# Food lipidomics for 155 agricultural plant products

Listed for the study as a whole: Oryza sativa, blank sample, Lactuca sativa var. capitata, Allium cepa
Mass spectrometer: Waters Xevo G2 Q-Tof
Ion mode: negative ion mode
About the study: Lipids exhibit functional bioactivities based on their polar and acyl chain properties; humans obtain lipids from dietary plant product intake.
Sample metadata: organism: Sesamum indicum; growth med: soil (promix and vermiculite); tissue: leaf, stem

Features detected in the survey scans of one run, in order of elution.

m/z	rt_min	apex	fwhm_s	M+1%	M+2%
299.204	7.68	4.7e2	2	-	-
669.454	7.68	2.7e2	2	-	-
221.839	7.68	3.3e2	3	-	-
159.978	7.68	2.6e2	3	-	-
288.755	7.68	1.8e2	2	-	-
157.931	7.68	1.7e2	2	-	-
695.477	7.69	3.2e2	3	-	-
195.809	7.69	5.0e2	3	-	-
1525.155	7.69	1.6e2	2	-	-
243.951	7.69	1.3e2	1	-	-
616.565	7.70	2.5e2	2	-	-
199.802	7.70	3.9e2	2	-	-
748.612	7.71	4.7e2	1	-	-
671.468	7.71	4.4e2	2	-	-
746.597	7.71	2.6e2	3	-	-
123.054	7.71	1.7e2	2	-	-
319.228	7.71	2.1e2	2	-	-
601.560	7.71	1.7e2	1	-	-
615.578	7.71	2.5e2	3	-	-
937.529	7.71	2.4e2	3	-	-
191.019	7.72	4.1e2	5	-	-
320.715	7.72	2.7e2	3	-	-
693.453	7.72	2.4e2	1	-	-
697.489	7.73	2.4e2	1	-	-
255.824	7.73	1.3e2	3	-	-
1524.150	7.74	1.9e2	3	-	-
146.967	7.74	1.6e2	3	-	-
669.444	7.74	2.8e2	3	-	-
142.879	7.74	2.6e2	4	-	-
322.721	7.74	1.5e2	3	-	-
111.009	7.75	1.5e2	4	-	-
695.468	7.76	4.7e2	4	-	-
187.941	7.76	2.2e2	3	-	-
221.843	7.76	1.8e2	2	-	-
958.782	7.76	4.0e2	3	-	-
693.454	7.76	2.4e2	2	-	-
195.813	7.76	5.4e2	1	-	-
255.823	7.76	2.1e2	1	-	-
106.040	7.76	1.8e2	6	-	-
947.743	7.76	1.6e2	2	-	-
127.051	7.76	1.4e2	1	-	-
197.808	7.77	5.8e2	23	-	-
863.701	7.77	3.8e2	5	78	-
694.442	7.77	1.9e2	2	-	-
159.975	7.77	1.7e2	4	-	-
957.779	7.77	6.1e2	4	-	-
123.054	7.77	1.3e2	4	-	-
299.200	7.78	6.6e2	8	-	-
698.486	7.78	1.8e2	3	-	-
863.686	7.79	3.1e2	3	-	-
195.807	7.79	2.6e2	3	-	-
124.050	7.80	2.8e2	2	-	-
671.469	7.80	3.5e2	4	-	-
828.570	7.80	1.2e2	2	-	-
187.945	7.80	3.3e2	2	-	-
199.804	7.80	2.9e2	3	-	-
947.741	7.80	1.8e2	3	-	-
320.715	7.81	2.0e2	2	-	-
150.067	7.81	1.8e2	2	-	-
957.770	7.81	5.3e2	1	36	-
243.900	7.81	3.3e2	1	-	-
123.057	7.81	3.2e2	3	-	-
673.468	7.82	2.2e2	2	-	-
182.844	7.82	1.5e2	2	-	-
286.757	7.82	1.4e2	3	-	-
696.469	7.82	1.8e2	3	-	-
180.839	7.83	7.0e2	11	-	-
219.848	7.83	3.9e2	4	-	-
182.834	7.83	2.7e2	3	-	-
319.227	7.83	2.1e2	2	-	-
142.884	7.84	2.7e2	4	-	-
751.640	7.84	2.2e2	4	-	-
747.600	7.85	3.5e2	3	-	-
142.881	7.85	2.7e2	4	-	-
191.021	7.86	2.4e2	4	-	-
322.711	7.86	2.2e2	5	-	-
199.807	7.86	2.1e2	3	-	-
159.979	7.86	1.8e2	3	-	-
299.207	7.88	4.0e2	3	-	-
969.777	7.88	1.4e2	3	-	-
671.460	7.88	3.4e2	4	-	-
106.039	7.88	1.4e2	3	-	-
195.811	7.89	3.8e2	2	-	-
1003.849	7.89	1.4e2	3	-	-
139.005	7.90	1.4e2	2	-	-
120.056	7.90	1.3e2	3	-	-
187.939	7.90	2.2e2	4	-	-
197.806	7.91	3.6e2	3	-	-
697.479	7.91	3.4e2	1	-	-
485.285	7.91	2.2e2	2	-	-
121.036	7.91	2.1e2	3	-	-
221.840	7.91	2.6e2	4	-	-
112.039	7.91	2.1e2	3	-	-
671.465	7.92	4.3e2	4	-	-
695.460	7.92	2.7e2	2	-	-
257.822	7.92	2.7e2	1	-	-
130.041	7.92	2.4e2	3	-	-
696.484	7.92	1.4e2	4	-	-
750.624	7.93	6.3e2	2	-	-
219.843	7.94	3.6e2	4	-	-
